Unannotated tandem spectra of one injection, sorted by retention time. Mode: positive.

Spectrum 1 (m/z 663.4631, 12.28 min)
89.0595	2
327.0787	2
383.1414	12
439.2035	27
495.2656	49
551.3281	23
607.3908	15
663.4641	100

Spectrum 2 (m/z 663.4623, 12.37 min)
327.0781	3
383.1402	10
439.2030	27
495.2652	56
551.3279	22
607.3906	15
663.4640	100

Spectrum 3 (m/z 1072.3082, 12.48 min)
149.0450	21
221.0843	5
223.0637	12
224.0628	6
225.0437	13
227.0235	6
268.9793	13
269.9790	7
281.0528	19
282.0538	8
285.0111	45
286.0109	12
299.0633	38
300.0636	14
341.0193	15
342.0184	8
344.9796	6
355.0709	100
356.0717	48
359.0297	44
360.0304	19
371.1028	23
372.1032	10
416.0412	5
429.0913	21
430.0922	17
445.1208	7
446.1239	7

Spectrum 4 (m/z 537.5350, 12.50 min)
281.2980	32
282.2819	100
299.3087	29
537.5401	5

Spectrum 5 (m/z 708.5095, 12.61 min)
85.1021	4
87.0452	7
89.0608	59
117.0927	14
133.0878	35
177.1151	10
195.1264	4
221.1410	3
283.1779	3
327.2073	11
383.1480	8
387.1986	3
439.2114	35
495.1888	3
495.2745	100
551.3386	57
607.4021	46
663.4655	39
708.5071	68

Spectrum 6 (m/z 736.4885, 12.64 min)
89.0608	4
176.9948	6
415.1336	3
415.2302	100
427.2302	23
563.5139	20
564.5185	5

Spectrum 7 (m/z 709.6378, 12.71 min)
85.1019	5
87.0452	20
89.0608	100
90.0640	7
95.0866	4
113.0606	4
117.0927	16
131.0716	5
133.0880	59
134.0912	8
177.1149	20
195.1243	5
199.1281	4
221.1424	8
239.1528	6
265.1699	3
327.2066	9
383.1500	4
407.0068	4
439.2103	12
440.2154	11
495.2759	21
496.2781	52
551.3393	9
552.3424	34
607.3980	4
608.4059	30
664.4698	26

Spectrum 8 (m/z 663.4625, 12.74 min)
89.0593	2
327.0769	2
383.1410	10
439.2035	25
495.2656	49
551.3277	24
607.3907	15
663.4644	100

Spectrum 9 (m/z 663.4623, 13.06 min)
327.0782	4
383.1408	15
439.2033	37
495.2654	74
551.3279	35
607.3907	21
663.4639	100

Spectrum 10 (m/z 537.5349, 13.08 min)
281.2963	32
282.2801	100
299.3068	31
537.5363	5

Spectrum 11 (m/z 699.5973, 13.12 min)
83.0866	7
85.1023	10
89.0067	5
97.1025	9
105.0019	100
111.1184	5
357.2891	4
429.3120	13
699.6037	5

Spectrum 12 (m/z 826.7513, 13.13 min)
95.0860	11
97.1016	5
109.1018	8
121.0655	3
123.1176	4
164.1083	5
237.2234	4
299.2612	16
311.2616	4
313.2768	18
341.2717	6
355.2877	4
523.4771	19
535.4777	8
537.4931	100
549.4937	15
551.5087	14

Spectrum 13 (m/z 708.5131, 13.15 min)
383.1487	9
439.2120	36
495.1886	4
495.2750	100
551.3393	60
607.4031	48
663.4665	40
708.5135	3

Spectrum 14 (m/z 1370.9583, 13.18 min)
327.0781	3
383.1412	8
439.2032	32
440.2066	11
495.2654	100
496.2682	57
551.3279	71
552.3312	43
607.3903	63
608.3939	48
663.4525	87
664.4559	84
708.5095	16
709.5135	17

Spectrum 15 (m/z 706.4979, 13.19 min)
383.1485	9
439.2119	34
495.1889	4
495.2748	100
551.3391	59
607.4028	48
663.4659	34

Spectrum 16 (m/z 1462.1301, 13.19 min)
685.4349	100
686.4384	82
799.6774	34
800.6808	40

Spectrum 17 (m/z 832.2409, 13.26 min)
91.0571	6
149.0446	22
167.0552	7
221.0845	28
225.0430	11
227.0219	4
239.0951	22
268.9789	6
281.0517	23
285.0101	21
295.2249	4
299.0623	46
341.0188	7
344.9767	10
355.0701	100
359.0287	18
373.0810	4
400.9867	4
415.0380	14
418.9961	7
429.0896	10
503.1075	6
537.4867	5
559.4699	6
560.4719	3
575.4659	3

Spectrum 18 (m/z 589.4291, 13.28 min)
89.0601	5
133.0864	2
238.1470	1
343.4131	1
385.1827	15
393.2119	1
453.1716	3
589.4354	100

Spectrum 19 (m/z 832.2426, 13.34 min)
91.0569	6
149.0443	23
167.0550	9
221.0841	32
225.0426	12
227.0216	4
239.0946	22
268.9782	7
281.0510	23
285.0097	23
295.1035	3
295.2242	4
299.0617	51
341.0181	7
344.9759	11
355.0695	100
359.0280	20
373.0816	3
415.0365	15
418.9958	8
429.0884	11
503.1067	6
537.4867	3
559.4691	4

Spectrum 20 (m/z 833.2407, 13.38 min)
91.0574	10
149.0450	32
167.0557	14
221.0847	36
222.0857	14
225.0432	20
239.0953	28
240.0964	12
268.9789	11
281.0518	28
282.0525	16
285.0102	27
286.0108	11
299.0622	57
300.0629	30
341.0184	7
344.9766	12
345.9770	7
355.0699	100
356.0706	78
359.0284	20
360.0287	13
415.0374	13
416.0381	12
418.9954	8
419.9965	7
429.0898	9
430.0898	11

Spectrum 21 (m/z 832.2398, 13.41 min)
91.0570	6
149.0445	22
167.0551	8
221.0843	29
225.0428	12
227.0219	4
239.0948	21
268.9785	7
281.0514	23
285.0098	22
295.1031	3
299.0618	46
341.0180	7
344.9761	11
355.0696	100
359.0281	19
373.0807	3
400.9854	4
415.0373	14
418.9958	7
429.0886	11
503.1070	5
559.4700	3

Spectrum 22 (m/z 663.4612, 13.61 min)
327.0786	3
383.1407	14
439.2034	33
495.2655	69
551.3281	33
607.3912	20
663.4641	100

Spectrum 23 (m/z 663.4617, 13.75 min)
327.0780	3
383.1403	12
439.2033	33
495.2653	72
551.3279	32
607.3910	19
663.4641	100

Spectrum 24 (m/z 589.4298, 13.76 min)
89.0601	5
133.0868	3
155.0479	1
213.0439	1
342.9280	2
385.1836	12
453.1696	2
455.9513	1
519.1874	1
589.4348	100

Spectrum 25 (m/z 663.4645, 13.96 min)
89.0593	1
327.0783	1
383.1412	5
439.2032	12
495.2649	25
551.3275	13
607.3900	8
663.4636	100

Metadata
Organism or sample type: Escherichia coli
Acquired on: Orbitrap ID-X
Sample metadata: method: Orbitrap ID-X LC-MS/MS; extract: methanol pellet extraction
Dataset: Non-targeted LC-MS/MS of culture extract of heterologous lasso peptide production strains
